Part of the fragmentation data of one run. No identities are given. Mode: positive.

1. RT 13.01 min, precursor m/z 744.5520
(244.2273, 5)
(532.5128, 5)
(550.5215, 100)
(550.5536, 4)
(551.5192, 16)
(551.5412, 18)
(568.5313, 97)
(569.5300, 17)
(569.5507, 15)
(727.5601, 8)

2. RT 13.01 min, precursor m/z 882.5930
(195.1340, 5)
(219.1612, 4)
(383.1707, 6)
(509.3603, 5)
(531.3454, 4)
(711.0560, 5)
(809.5410, 5)
(823.6008, 12)
(853.2919, 4)
(882.6002, 100)

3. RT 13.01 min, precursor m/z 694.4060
(160.1228, 6)
(349.2552, 5)
(390.2542, 4)
(464.2782, 4)
(620.3972, 8)
(620.4235, 8)
(620.9114, 6)
(620.9325, 6)
(646.2858, 6)
(694.4079, 100)

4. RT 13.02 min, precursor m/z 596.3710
(117.0933, 34)
(154.0517, 39)
(227.2150, 100)
(425.2445, 35)
(459.3658, 48)
(469.0568, 34)
(485.3264, 33)
(485.3818, 39)
(536.1800, 32)
(579.5302, 33)

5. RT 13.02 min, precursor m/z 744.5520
(244.2292, 6)
(324.3398, 8)
(532.5105, 9)
(533.5211, 6)
(550.5219, 100)
(551.5255, 49)
(568.4922, 5)
(568.5316, 78)
(569.5357, 28)
(727.5651, 5)

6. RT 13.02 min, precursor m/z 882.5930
(323.1200, 2)
(331.1029, 2)
(442.7924, 2)
(487.3951, 3)
(601.3785, 2)
(648.2706, 6)
(746.3495, 2)
(816.1942, 3)
(834.4585, 2)
(882.5908, 100)

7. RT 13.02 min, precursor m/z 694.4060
(252.1637, 83)
(291.2404, 57)
(383.3427, 36)
(487.3362, 55)
(510.8120, 42)
(518.5917, 58)
(620.4058, 93)
(620.9144, 63)
(621.4205, 100)
(630.9328, 49)

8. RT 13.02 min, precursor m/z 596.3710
(109.0975, 50)
(117.0840, 54)
(157.0894, 52)
(159.1402, 56)
(344.3400, 82)
(494.4064, 62)
(554.8755, 52)
(560.4102, 56)
(561.3187, 70)
(592.5884, 100)

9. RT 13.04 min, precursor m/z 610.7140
(175.0400, 60)
(206.1537, 75)
(275.1652, 93)
(313.2818, 100)
(338.1437, 50)
(396.1062, 48)
(521.4072, 55)
(525.6725, 55)
(576.4691, 50)
(592.4541, 60)

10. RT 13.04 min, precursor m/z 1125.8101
(636.4784, 89)
(703.3495, 39)
(721.9764, 39)
(747.8033, 37)
(840.2004, 33)
(860.5659, 37)
(1044.9575, 100)
(1062.8179, 37)
(1104.3179, 33)
(1112.0830, 41)

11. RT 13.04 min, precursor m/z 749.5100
(202.1201, 2)
(210.1459, 4)
(247.2165, 5)
(301.0872, 6)
(327.6768, 2)
(523.4343, 3)
(584.4553, 4)
(596.0620, 2)
(735.2678, 2)
(749.5155, 100)

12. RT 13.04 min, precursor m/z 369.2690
(69.0715, 52)
(107.0502, 60)
(125.0232, 100)
(153.0610, 45)
(187.0808, 52)
(193.0879, 62)
(219.0827, 57)
(281.1618, 55)
(329.1876, 60)
(366.4185, 90)

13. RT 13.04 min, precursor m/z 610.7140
(115.0589, 62)
(179.1163, 35)
(325.2100, 38)
(336.7392, 35)
(394.3120, 32)
(446.9286, 32)
(502.4120, 42)
(571.3875, 52)
(576.3881, 40)
(576.8879, 100)

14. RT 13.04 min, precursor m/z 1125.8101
(672.8883, 100)
(770.6578, 31)
(786.2313, 50)
(812.2831, 83)
(817.1987, 31)
(958.6804, 32)
(978.9415, 35)
(998.8293, 44)
(1004.8723, 32)
(1104.7504, 33)

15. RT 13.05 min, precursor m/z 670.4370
(157.1275, 45)
(311.3148, 52)
(338.0711, 40)
(489.3522, 39)
(554.2611, 43)
(554.3257, 43)
(593.0432, 52)
(641.4361, 43)
(653.6277, 47)
(654.4943, 100)

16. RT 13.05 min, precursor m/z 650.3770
(489.2128, 31)
(507.5820, 28)
(550.3395, 28)
(569.4095, 32)
(576.3693, 55)
(576.8846, 100)
(577.3978, 93)
(577.8878, 24)
(589.3840, 32)
(605.4960, 33)

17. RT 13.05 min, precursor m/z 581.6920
(85.0991, 62)
(116.1197, 54)
(143.0672, 68)
(326.2278, 54)
(343.2136, 70)
(457.3629, 50)
(535.1348, 94)
(554.3470, 88)
(564.4018, 86)
(581.6893, 100)

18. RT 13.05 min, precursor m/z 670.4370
(101.0590, 62)
(118.1005, 45)
(151.1536, 67)
(217.0936, 80)
(254.1525, 76)
(387.2473, 100)
(418.1528, 47)
(543.3835, 44)
(611.4376, 62)
(625.5162, 67)

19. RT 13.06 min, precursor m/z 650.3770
(167.0633, 63)
(243.0990, 76)
(319.0482, 61)
(350.1193, 63)
(393.2312, 66)
(397.2997, 76)
(463.3452, 61)
(467.8072, 100)
(568.7631, 73)
(615.3082, 68)

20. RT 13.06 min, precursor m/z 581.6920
(175.1448, 32)
(338.3127, 100)
(439.7831, 51)
(443.3307, 42)
(449.2560, 49)
(467.3253, 40)
(535.3015, 36)
(554.3216, 50)
(564.3655, 45)
(564.4571, 40)

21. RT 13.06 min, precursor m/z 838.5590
(100.1097, 2)
(222.0862, 2)
(299.1688, 3)
(459.2621, 3)
(629.0997, 3)
(676.3350, 3)
(681.6260, 2)
(716.4603, 3)
(735.5137, 3)
(838.5542, 100)

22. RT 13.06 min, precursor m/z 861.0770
(255.1404, 4)
(277.2675, 2)
(315.1617, 3)
(443.2588, 4)
(589.3365, 5)
(620.4089, 2)
(633.8346, 7)
(685.6969, 3)
(790.9570, 2)
(861.0754, 100)

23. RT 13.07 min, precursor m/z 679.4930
(119.0310, 8)
(145.0850, 16)
(178.1699, 9)
(214.1537, 24)
(293.2158, 21)
(372.1599, 14)
(402.0996, 9)
(634.4256, 24)
(645.3711, 12)
(679.4968, 100)

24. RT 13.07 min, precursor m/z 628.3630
(115.0375, 32)
(233.8095, 35)
(237.1187, 32)
(255.1377, 32)
(319.2243, 39)
(345.3022, 32)
(416.2679, 42)
(485.3681, 78)
(554.3878, 100)
(588.3318, 33)

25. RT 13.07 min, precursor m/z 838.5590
(121.1029, 2)
(387.2305, 1)
(388.8790, 2)
(453.0757, 2)
(495.3419, 1)
(565.3770, 2)
(701.5011, 3)
(711.7524, 2)
(786.5618, 1)
(838.5616, 100)

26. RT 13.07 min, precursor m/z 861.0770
(105.0765, 2)
(117.0940, 2)
(443.3159, 5)
(459.2032, 3)
(481.0199, 5)
(618.0358, 3)
(669.0560, 4)
(717.4502, 2)
(777.5743, 2)
(861.0733, 100)

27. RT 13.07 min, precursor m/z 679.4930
(101.0613, 24)
(101.1184, 22)
(285.2263, 17)
(319.2370, 22)
(341.7519, 25)
(382.7109, 27)
(412.3441, 24)
(527.2714, 22)
(555.3344, 18)
(679.4925, 100)

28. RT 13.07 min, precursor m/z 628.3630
(133.0855, 64)
(290.1977, 52)
(342.2196, 70)
(352.3302, 74)
(382.1767, 80)
(473.1897, 100)
(517.2712, 54)
(519.3250, 52)
(554.3804, 63)
(588.4087, 54)

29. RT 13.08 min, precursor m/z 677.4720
(100.1107, 35)
(101.0600, 33)
(117.0929, 100)
(175.1376, 31)
(234.1793, 37)
(285.1067, 47)
(369.1647, 32)
(541.8495, 38)
(593.3922, 32)
(659.5394, 32)

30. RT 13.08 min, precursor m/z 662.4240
(89.0638, 18)
(233.1718, 18)
(315.1327, 14)
(458.3339, 20)
(514.9513, 28)
(523.4748, 16)
(550.0662, 20)
(571.9543, 47)
(599.4144, 100)
(607.3784, 20)

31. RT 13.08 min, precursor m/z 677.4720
(59.0564, 17)
(279.1602, 21)
(467.2422, 17)
(470.5565, 18)
(515.4315, 33)
(578.3810, 24)
(578.4789, 21)
(623.4083, 22)
(631.4233, 19)
(677.4639, 100)

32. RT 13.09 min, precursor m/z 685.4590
(117.0903, 100)
(175.1366, 81)
(185.1577, 40)
(349.2799, 62)
(386.2388, 35)
(417.2151, 31)
(488.9643, 35)
(624.3948, 31)
(651.9248, 33)
(680.4343, 52)

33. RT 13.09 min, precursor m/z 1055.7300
(598.4358, 2)
(673.6068, 2)
(706.9948, 2)
(722.7766, 3)
(747.3764, 3)
(900.7287, 2)
(971.4491, 2)
(977.3155, 2)
(1047.7106, 2)
(1055.7177, 100)

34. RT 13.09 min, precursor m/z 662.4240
(224.9810, 2)
(507.3136, 6)
(521.3028, 3)
(548.8560, 2)
(573.2408, 3)
(607.3908, 3)
(620.9163, 4)
(621.4670, 5)
(626.2632, 2)
(662.4321, 100)

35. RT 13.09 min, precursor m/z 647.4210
(186.1273, 10)
(278.1842, 5)
(289.0093, 4)
(319.1282, 7)
(384.2201, 5)
(407.4383, 5)
(507.0557, 6)
(532.4158, 4)
(630.4191, 4)
(647.4208, 100)

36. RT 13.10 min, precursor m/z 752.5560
(217.1481, 21)
(252.1968, 100)
(496.3350, 37)
(497.3193, 18)
(497.3491, 25)
(564.4488, 33)
(564.4743, 18)
(565.4670, 24)
(582.4822, 21)
(734.5587, 25)

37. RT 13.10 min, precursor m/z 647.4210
(132.0452, 7)
(143.0712, 3)
(293.2530, 4)
(371.2410, 6)
(490.3034, 3)
(493.3226, 10)
(589.1895, 3)
(602.5171, 4)
(617.0452, 3)
(647.4273, 100)

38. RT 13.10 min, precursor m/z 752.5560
(152.1067, 16)
(227.1258, 16)
(252.1907, 52)
(252.1991, 100)
(253.2095, 34)
(483.3575, 18)
(483.3786, 13)
(564.4597, 37)
(734.5536, 26)
(752.5622, 58)

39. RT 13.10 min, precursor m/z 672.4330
(81.0754, 81)
(117.0891, 48)
(133.0877, 87)
(181.0962, 90)
(265.1615, 100)
(461.3906, 69)
(528.1054, 67)
(529.3829, 50)
(655.1215, 56)
(668.4411, 52)

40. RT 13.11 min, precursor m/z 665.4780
(115.0859, 100)
(117.0958, 37)
(207.0712, 26)
(353.2242, 80)
(353.2441, 40)
(389.2550, 24)
(476.8506, 50)
(535.3434, 35)
(575.3704, 37)
(623.3052, 26)

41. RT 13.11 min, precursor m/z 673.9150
(101.0653, 64)
(291.2327, 100)
(459.2929, 57)
(523.2560, 70)
(530.3729, 91)
(560.9849, 75)
(589.5123, 57)
(593.3912, 59)
(612.6149, 66)
(651.0339, 75)

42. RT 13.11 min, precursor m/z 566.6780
(121.0688, 67)
(168.0844, 55)
(219.1732, 41)
(261.1871, 38)
(331.0554, 38)
(372.2586, 100)
(393.2705, 88)
(461.1854, 92)
(512.4653, 39)
(524.3421, 52)

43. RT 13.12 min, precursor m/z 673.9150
(133.1007, 87)
(160.0485, 81)
(223.1424, 45)
(276.2123, 64)
(301.2120, 62)
(463.3431, 45)
(552.0228, 100)
(627.4268, 47)
(639.4618, 47)
(651.8286, 77)

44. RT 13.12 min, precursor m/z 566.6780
(95.0489, 61)
(254.1887, 83)
(300.2999, 61)
(336.7796, 100)
(463.3222, 86)
(479.3135, 72)
(507.3722, 64)
(509.3592, 67)
(556.4173, 64)
(561.2894, 75)

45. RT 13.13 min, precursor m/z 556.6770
(133.0818, 82)
(177.1151, 45)
(267.0286, 100)
(268.0083, 36)
(279.0851, 91)
(279.1011, 88)
(457.3088, 37)
(473.2914, 67)
(537.6624, 31)
(539.4603, 31)

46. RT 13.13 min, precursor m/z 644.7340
(233.0473, 72)
(239.2195, 74)
(275.0642, 54)
(375.2503, 56)
(377.1714, 54)
(407.2664, 50)
(419.3655, 100)
(607.3743, 67)
(626.3700, 72)
(627.0436, 80)

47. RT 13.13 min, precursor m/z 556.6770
(89.0598, 92)
(90.8674, 55)
(133.0794, 47)
(275.2682, 41)
(279.0987, 41)
(324.9808, 45)
(371.2304, 100)
(389.1105, 59)
(470.2138, 41)
(497.2917, 59)

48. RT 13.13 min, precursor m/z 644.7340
(213.1112, 64)
(231.1040, 100)
(352.2533, 64)
(439.3683, 79)
(459.2742, 85)
(505.3322, 82)
(562.9501, 95)
(571.3526, 85)
(601.0413, 67)
(639.2104, 77)

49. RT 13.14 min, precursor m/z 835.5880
(208.1211, 4)
(215.1426, 6)
(281.0493, 5)
(283.0497, 5)
(355.0588, 4)
(356.0719, 4)
(357.0696, 7)
(357.0835, 6)
(791.4592, 4)
(835.5880, 100)

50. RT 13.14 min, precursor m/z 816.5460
(117.0935, 2)
(121.1033, 2)
(184.2293, 3)
(303.7168, 5)
(357.0685, 2)
(538.4236, 2)
(546.8589, 2)
(572.8801, 2)
(628.6258, 2)
(816.5435, 100)

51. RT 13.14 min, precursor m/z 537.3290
(85.1022, 46)
(230.1667, 33)
(252.0761, 30)
(282.2875, 100)
(309.2916, 31)
(310.3142, 34)
(334.9775, 41)
(422.3698, 30)
(478.4765, 37)
(497.2907, 63)

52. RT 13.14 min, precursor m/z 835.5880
(117.0907, 3)
(223.0809, 3)
(281.6979, 5)
(282.0531, 4)
(353.6978, 4)
(359.0872, 5)
(397.7763, 3)
(599.0350, 6)
(703.3916, 3)
(835.5887, 100)

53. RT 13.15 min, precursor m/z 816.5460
(177.1188, 2)
(252.9483, 2)
(283.0428, 2)
(299.7399, 2)
(487.3188, 2)
(648.0894, 2)
(754.4423, 3)
(760.1902, 2)
(775.5783, 3)
(816.5425, 100)

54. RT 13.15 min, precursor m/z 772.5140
(99.0821, 1)
(295.0944, 1)
(341.3371, 1)
(559.3969, 1)
(577.1896, 1)
(581.0919, 2)
(695.4980, 1)
(705.9050, 1)
(754.5132, 1)
(772.5175, 100)

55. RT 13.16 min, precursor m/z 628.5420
(71.0901, 100)
(115.0815, 100)
(121.0634, 71)
(189.0274, 57)
(271.1720, 61)
(359.2004, 65)
(410.7434, 94)
(462.1707, 57)
(606.4600, 57)
(614.8962, 73)

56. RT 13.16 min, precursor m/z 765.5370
(115.0801, 57)
(226.1197, 100)
(361.3334, 67)
(495.3797, 98)
(537.5094, 66)
(538.4919, 64)
(607.4315, 98)
(619.3819, 57)
(660.6250, 66)
(729.5172, 71)

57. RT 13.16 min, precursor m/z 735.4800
(145.0450, 8)
(215.1624, 8)
(267.1463, 11)
(317.3008, 8)
(462.7796, 8)
(480.5026, 11)
(502.2892, 8)
(662.9281, 8)
(689.4468, 8)
(735.4812, 100)

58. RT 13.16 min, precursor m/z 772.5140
(115.0753, 1)
(219.1594, 1)
(242.2042, 1)
(266.1885, 1)
(274.1931, 1)
(369.1343, 1)
(481.8839, 1)
(531.4828, 1)
(767.0713, 2)
(772.5201, 100)

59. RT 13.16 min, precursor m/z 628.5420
(165.0987, 37)
(208.9877, 74)
(251.1881, 42)
(281.0567, 39)
(286.2007, 40)
(345.2128, 39)
(415.2573, 31)
(439.3741, 28)
(445.3438, 48)
(485.3482, 100)

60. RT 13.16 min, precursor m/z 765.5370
(115.0847, 5)
(194.1209, 3)
(212.1546, 3)
(233.1809, 2)
(266.0376, 2)
(524.3702, 4)
(664.4149, 3)
(719.4833, 3)
(729.3879, 2)
(765.5458, 100)

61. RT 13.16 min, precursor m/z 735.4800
(147.1031, 8)
(184.0763, 8)
(251.1897, 13)
(265.1457, 10)
(391.7720, 10)
(396.7233, 15)
(440.2177, 9)
(567.2575, 8)
(622.4409, 9)
(735.4787, 100)

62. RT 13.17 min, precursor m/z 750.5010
(175.1317, 10)
(231.0063, 5)
(237.2219, 10)
(473.3415, 8)
(631.5964, 12)
(645.0842, 9)
(655.6495, 5)
(723.1470, 6)
(742.0322, 5)
(750.5026, 100)

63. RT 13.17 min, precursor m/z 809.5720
(59.0477, 32)
(115.0797, 45)
(173.1255, 51)
(212.1219, 27)
(233.1808, 60)
(299.2272, 100)
(305.1459, 41)
(493.2713, 26)
(538.4894, 28)
(658.4943, 36)

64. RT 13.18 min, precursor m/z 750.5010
(217.2084, 6)
(254.1447, 4)
(273.1816, 4)
(350.2654, 4)
(449.3241, 7)
(453.7813, 6)
(597.9474, 4)
(624.3890, 7)
(714.4918, 5)
(750.5059, 100)

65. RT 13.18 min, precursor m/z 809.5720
(117.0910, 4)
(204.2541, 3)
(231.1513, 3)
(239.2334, 2)
(241.1675, 2)
(379.3140, 2)
(410.3130, 3)
(509.4203, 2)
(641.4351, 2)
(809.5757, 100)

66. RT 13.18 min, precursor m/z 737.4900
(117.0915, 4)
(177.1196, 3)
(206.1541, 3)
(207.1276, 4)
(231.1649, 5)
(675.5167, 4)
(692.5481, 4)
(719.1134, 6)
(727.6761, 4)
(737.5008, 100)

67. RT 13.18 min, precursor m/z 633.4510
(229.1605, 57)
(317.3100, 100)
(347.1843, 57)
(380.0587, 55)
(384.3177, 57)
(405.4062, 55)
(517.4056, 71)
(523.3456, 60)
(535.4888, 55)
(569.2848, 64)

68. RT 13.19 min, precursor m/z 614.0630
(133.0821, 65)
(133.0896, 50)
(292.2718, 78)
(337.2433, 87)
(363.2448, 70)
(389.7326, 62)
(413.2866, 50)
(415.2504, 87)
(427.2640, 50)
(454.2950, 100)

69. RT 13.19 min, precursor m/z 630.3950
(59.0489, 10)
(119.0910, 12)
(133.0928, 10)
(133.0990, 6)
(223.1084, 10)
(228.1612, 7)
(531.4922, 7)
(576.4129, 7)
(583.7343, 8)
(630.3890, 100)

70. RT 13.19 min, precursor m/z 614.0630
(115.0746, 26)
(161.1208, 20)
(415.2527, 100)
(427.3311, 46)
(432.2873, 32)
(439.3080, 22)
(483.4026, 35)
(516.3129, 22)
(533.3174, 24)
(595.2735, 24)

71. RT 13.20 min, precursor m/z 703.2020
(223.0700, 30)
(355.0762, 92)
(356.0714, 100)
(357.0710, 27)
(371.1056, 46)
(372.1020, 21)
(373.0990, 33)
(430.0902, 71)
(431.0900, 33)
(447.1254, 24)

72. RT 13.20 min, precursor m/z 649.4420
(141.0899, 33)
(165.0309, 43)
(217.0526, 73)
(268.9923, 39)
(269.0058, 49)
(341.1902, 34)
(478.3910, 84)
(552.3411, 100)
(615.5954, 36)
(632.6033, 56)

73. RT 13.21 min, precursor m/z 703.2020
(281.0493, 24)
(341.0213, 26)
(355.0718, 100)
(356.0689, 46)
(357.0677, 31)
(371.1035, 60)
(372.1009, 69)
(429.0886, 31)
(430.0889, 54)
(431.0905, 33)

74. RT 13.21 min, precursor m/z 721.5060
(133.0828, 5)
(293.2183, 8)
(407.3200, 4)
(513.3420, 7)
(522.8898, 5)
(548.1863, 6)
(577.5613, 4)
(678.2974, 5)
(684.4578, 6)
(721.4954, 100)

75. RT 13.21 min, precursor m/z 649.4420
(115.0793, 42)
(366.2158, 100)
(429.0981, 81)
(433.2876, 58)
(434.3392, 44)
(441.2056, 44)
(478.9329, 58)
(480.2001, 54)
(520.9152, 46)
(633.6341, 64)

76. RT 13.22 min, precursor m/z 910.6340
(253.1068, 15)
(369.2698, 12)
(388.2846, 13)
(445.2983, 16)
(598.9374, 17)
(645.9985, 13)
(699.6488, 13)
(713.1405, 19)
(868.5684, 13)
(910.6461, 100)

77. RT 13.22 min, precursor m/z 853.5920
(73.0260, 3)
(133.0955, 3)
(214.0911, 3)
(255.2390, 3)
(305.1982, 5)
(540.4611, 5)
(679.4208, 3)
(728.9733, 5)
(837.5410, 3)
(853.5990, 100)

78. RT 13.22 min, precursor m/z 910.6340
(387.2683, 40)
(387.2807, 79)
(418.2908, 18)
(502.3696, 36)
(538.4071, 15)
(648.7266, 22)
(685.5292, 20)
(813.5914, 17)
(904.0147, 18)
(910.6401, 100)

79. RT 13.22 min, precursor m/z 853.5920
(173.1256, 2)
(233.1701, 4)
(497.4052, 5)
(549.9079, 2)
(625.3719, 3)
(700.1810, 2)
(725.4035, 2)
(772.9512, 3)
(808.4515, 4)
(853.5889, 100)

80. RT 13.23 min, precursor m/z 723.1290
(227.1238, 7)
(263.1988, 7)
(270.7053, 5)
(394.3065, 6)
(407.2957, 5)
(409.2549, 6)
(449.1731, 7)
(485.7228, 7)
(566.6915, 6)
(723.1334, 100)

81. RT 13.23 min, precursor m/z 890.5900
(170.1278, 4)
(252.1905, 3)
(291.2097, 3)
(333.2006, 2)
(614.3405, 2)
(626.9764, 2)
(660.5250, 3)
(692.6251, 3)
(864.2162, 4)
(890.5904, 100)

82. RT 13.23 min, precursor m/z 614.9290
(133.0838, 51)
(157.1313, 28)
(181.2057, 100)
(347.3351, 28)
(373.2779, 28)
(415.1991, 33)
(427.3197, 88)
(528.8058, 32)
(579.3293, 33)
(597.4864, 34)

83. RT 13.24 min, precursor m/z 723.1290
(175.1334, 4)
(175.1407, 4)
(177.1176, 5)
(203.1116, 5)
(233.1709, 12)
(270.2218, 4)
(379.2425, 4)
(609.5326, 8)
(712.9014, 5)
(723.1382, 100)

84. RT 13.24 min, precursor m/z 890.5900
(165.0995, 4)
(194.1421, 2)
(408.7913, 2)
(566.3735, 4)
(622.4302, 3)
(697.4353, 4)
(722.4503, 3)
(855.7200, 3)
(872.6972, 3)
(890.5912, 100)

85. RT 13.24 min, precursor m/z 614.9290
(144.0716, 65)
(207.0711, 55)
(253.0754, 69)
(361.2346, 73)
(375.2219, 84)
(411.3356, 76)
(415.2579, 73)
(427.3112, 100)
(516.4122, 65)
(593.0750, 57)

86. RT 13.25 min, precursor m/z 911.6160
(102.0413, 63)
(318.2844, 34)
(325.1266, 23)
(387.2921, 100)
(541.9626, 18)
(630.8922, 16)
(653.3951, 19)
(682.7668, 22)
(739.9276, 20)
(894.7048, 27)

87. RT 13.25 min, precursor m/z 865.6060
(235.1755, 36)
(302.7095, 46)
(322.7298, 46)
(608.4316, 44)
(691.2136, 50)
(820.5326, 35)
(820.6555, 53)
(823.5494, 88)
(840.5139, 50)
(865.6143, 100)

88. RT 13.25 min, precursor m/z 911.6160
(276.8824, 3)
(303.1441, 3)
(415.3188, 6)
(541.4055, 3)
(730.9711, 3)
(742.6536, 3)
(819.8725, 3)
(875.8475, 3)
(894.7111, 3)
(911.6212, 100)

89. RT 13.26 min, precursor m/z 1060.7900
(117.0965, 2)
(227.1981, 4)
(227.2164, 4)
(359.2802, 4)
(455.3535, 2)
(576.2899, 2)
(722.8464, 2)
(843.2006, 2)
(1019.7401, 2)
(1060.7802, 100)

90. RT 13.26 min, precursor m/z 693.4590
(116.0818, 5)
(117.0944, 7)
(117.1021, 5)
(350.2717, 7)
(382.1682, 5)
(425.3755, 6)
(648.3832, 4)
(648.4939, 5)
(681.7151, 6)
(693.4541, 100)

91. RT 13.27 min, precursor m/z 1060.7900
(227.1977, 100)
(228.2043, 28)
(228.2153, 26)
(271.2228, 10)
(349.2268, 12)
(642.9539, 10)
(774.9387, 10)
(924.8252, 12)
(980.6938, 31)
(993.3077, 13)

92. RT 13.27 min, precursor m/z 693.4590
(87.0449, 5)
(115.0816, 14)
(173.1186, 6)
(175.1394, 4)
(233.1764, 4)
(233.1848, 10)
(349.2539, 4)
(592.0316, 6)
(631.5400, 8)
(693.4540, 100)

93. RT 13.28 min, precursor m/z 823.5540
(392.0236, 2)
(458.3131, 2)
(476.2997, 2)
(508.9759, 3)
(635.4108, 2)
(655.4734, 2)
(725.9338, 2)
(745.4658, 2)
(819.6937, 2)
(823.5535, 100)

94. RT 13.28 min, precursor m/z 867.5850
(247.1220, 2)
(441.3048, 4)
(547.4852, 2)
(548.9574, 1)
(551.5054, 1)
(607.7001, 1)
(724.4319, 1)
(785.9205, 2)
(828.3087, 1)
(867.5820, 100)

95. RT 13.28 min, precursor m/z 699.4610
(165.1233, 9)
(260.8796, 5)
(399.2417, 8)
(410.7693, 5)
(528.1791, 5)
(545.5051, 6)
(564.3017, 6)
(637.4822, 6)
(658.4126, 7)
(699.4596, 100)

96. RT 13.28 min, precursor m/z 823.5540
(244.1612, 2)
(406.3762, 2)
(461.1320, 2)
(525.3489, 2)
(536.3713, 1)
(567.3674, 2)
(651.3918, 2)
(691.4330, 2)
(820.6243, 2)
(823.5561, 100)

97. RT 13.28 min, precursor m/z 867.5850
(173.1213, 2)
(324.1869, 3)
(367.2622, 2)
(426.7964, 5)
(501.2851, 2)
(541.3369, 3)
(576.3900, 2)
(597.0018, 2)
(702.2587, 4)
(867.5795, 100)

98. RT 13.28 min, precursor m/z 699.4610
(89.0632, 61)
(101.0629, 86)
(177.1106, 51)
(264.2618, 59)
(279.1517, 57)
(448.2584, 100)
(455.3108, 73)
(529.3765, 87)
(644.4472, 55)
(653.4813, 63)

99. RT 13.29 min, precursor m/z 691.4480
(99.0832, 57)
(118.1005, 89)
(175.1375, 100)
(266.1747, 62)
(281.2106, 49)
(314.3049, 47)
(339.1839, 45)
(403.2497, 47)
(652.4031, 47)
(664.4707, 49)

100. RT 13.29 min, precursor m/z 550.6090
(103.0429, 36)
(181.8548, 100)
(254.0464, 28)
(278.2021, 32)
(311.2190, 32)
(397.2456, 46)
(440.2002, 29)
(468.9402, 32)
(520.6564, 29)
(533.4566, 29)

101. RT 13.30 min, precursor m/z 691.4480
(117.0897, 4)
(117.0991, 4)
(223.1583, 3)
(238.1868, 4)
(369.3693, 3)
(421.4425, 2)
(447.3034, 4)
(474.7924, 3)
(513.8141, 7)
(691.4568, 100)

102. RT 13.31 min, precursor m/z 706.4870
(108.0898, 21)
(117.0881, 17)
(117.0933, 46)
(166.1244, 19)
(457.0117, 16)
(497.3386, 15)
(563.5030, 16)
(661.3520, 25)
(663.4651, 16)
(706.4911, 100)

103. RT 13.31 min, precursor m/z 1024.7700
(81.0685, 4)
(115.0804, 5)
(134.9465, 5)
(520.2065, 4)
(601.4586, 4)
(671.9775, 13)
(809.5199, 7)
(811.1131, 5)
(864.0596, 5)
(1024.7583, 100)

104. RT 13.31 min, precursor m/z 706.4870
(117.0904, 83)
(233.1920, 78)
(321.2549, 23)
(390.2513, 28)
(489.2914, 37)
(501.3888, 49)
(569.3248, 41)
(640.0682, 30)
(650.4086, 36)
(706.4857, 100)

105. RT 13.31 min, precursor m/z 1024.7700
(59.0464, 4)
(117.0951, 7)
(509.3657, 11)
(617.5834, 10)
(776.5126, 4)
(867.5723, 4)
(939.5609, 4)
(980.6100, 7)
(983.0610, 4)
(1024.7695, 100)

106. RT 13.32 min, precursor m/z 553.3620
(109.0469, 100)
(141.1686, 95)
(169.0905, 90)
(175.0769, 54)
(311.1474, 98)
(389.2556, 80)
(429.2849, 88)
(487.3763, 90)
(508.4652, 98)
(544.4974, 59)

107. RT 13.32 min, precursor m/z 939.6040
(313.2731, 2)
(394.1121, 2)
(473.3910, 2)
(661.1819, 2)
(744.8294, 2)
(809.0692, 2)
(813.5057, 2)
(893.5278, 2)
(898.0842, 2)
(939.6012, 100)

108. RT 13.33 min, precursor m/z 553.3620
(103.0416, 63)
(115.1142, 100)
(196.9986, 66)
(217.0581, 58)
(248.3060, 71)
(283.2866, 67)
(340.1193, 61)
(502.3844, 58)
(513.3972, 58)
(536.4755, 58)

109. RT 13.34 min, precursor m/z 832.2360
(221.0841, 26)
(281.0523, 44)
(281.0607, 16)
(282.0567, 10)
(355.0701, 100)
(356.0782, 30)
(430.1016, 8)
(503.1063, 9)
(504.0982, 9)
(832.2481, 29)

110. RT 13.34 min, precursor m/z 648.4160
(117.0950, 36)
(149.0974, 36)
(151.0881, 32)
(177.1237, 32)
(179.0960, 43)
(367.2695, 36)
(389.7340, 33)
(479.3738, 38)
(631.6785, 32)
(648.4132, 100)

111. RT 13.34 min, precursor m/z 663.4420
(463.3008, 24)
(495.2748, 26)
(505.3096, 17)
(551.3163, 23)
(585.8805, 16)
(608.3876, 26)
(623.2993, 17)
(632.9256, 27)
(646.4700, 17)
(663.4377, 100)

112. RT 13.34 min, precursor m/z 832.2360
(221.0853, 32)
(281.0492, 21)
(282.0473, 7)
(341.0271, 12)
(355.0698, 100)
(356.0770, 25)
(416.0427, 6)
(429.0878, 13)
(577.1179, 9)
(832.2307, 21)

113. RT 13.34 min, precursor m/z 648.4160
(151.0844, 92)
(174.1299, 66)
(255.2010, 98)
(257.2033, 81)
(447.3100, 100)
(477.3296, 39)
(503.3196, 48)
(607.4330, 48)
(620.3263, 52)
(643.1557, 45)

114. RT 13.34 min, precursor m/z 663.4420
(201.1606, 61)
(386.1735, 36)
(440.2129, 51)
(495.2703, 86)
(496.5925, 36)
(548.3232, 36)
(552.3287, 100)
(601.5549, 48)
(607.4094, 67)
(658.0969, 38)

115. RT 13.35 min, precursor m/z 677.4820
(117.0959, 79)
(146.1088, 81)
(275.1769, 60)
(378.3130, 57)
(415.3313, 100)
(424.2648, 67)
(547.4106, 98)
(548.3252, 71)
(578.4456, 57)
(643.4187, 60)

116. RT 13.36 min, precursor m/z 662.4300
(167.0973, 35)
(177.1186, 42)
(219.1612, 34)
(493.3439, 39)
(495.2663, 98)
(551.3465, 59)
(602.4816, 42)
(607.4024, 100)
(621.4017, 50)
(662.4268, 100)

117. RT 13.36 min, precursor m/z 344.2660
(100.0804, 25)
(145.0721, 100)
(177.1302, 23)
(189.1669, 20)
(219.0967, 24)
(220.0795, 22)
(273.2002, 20)
(286.1481, 40)
(329.2657, 20)
(344.2628, 27)

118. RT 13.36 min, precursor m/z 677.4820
(101.0555, 8)
(120.1263, 14)
(153.0923, 7)
(156.1369, 9)
(210.1263, 25)
(299.2041, 8)
(396.2500, 8)
(405.2091, 13)
(595.9969, 9)
(677.4782, 100)

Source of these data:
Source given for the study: cover crops
Preparation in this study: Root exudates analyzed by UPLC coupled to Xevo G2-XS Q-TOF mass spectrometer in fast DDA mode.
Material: root exudate
Project: CoverCrop RootExudates LCMS/MS DDA
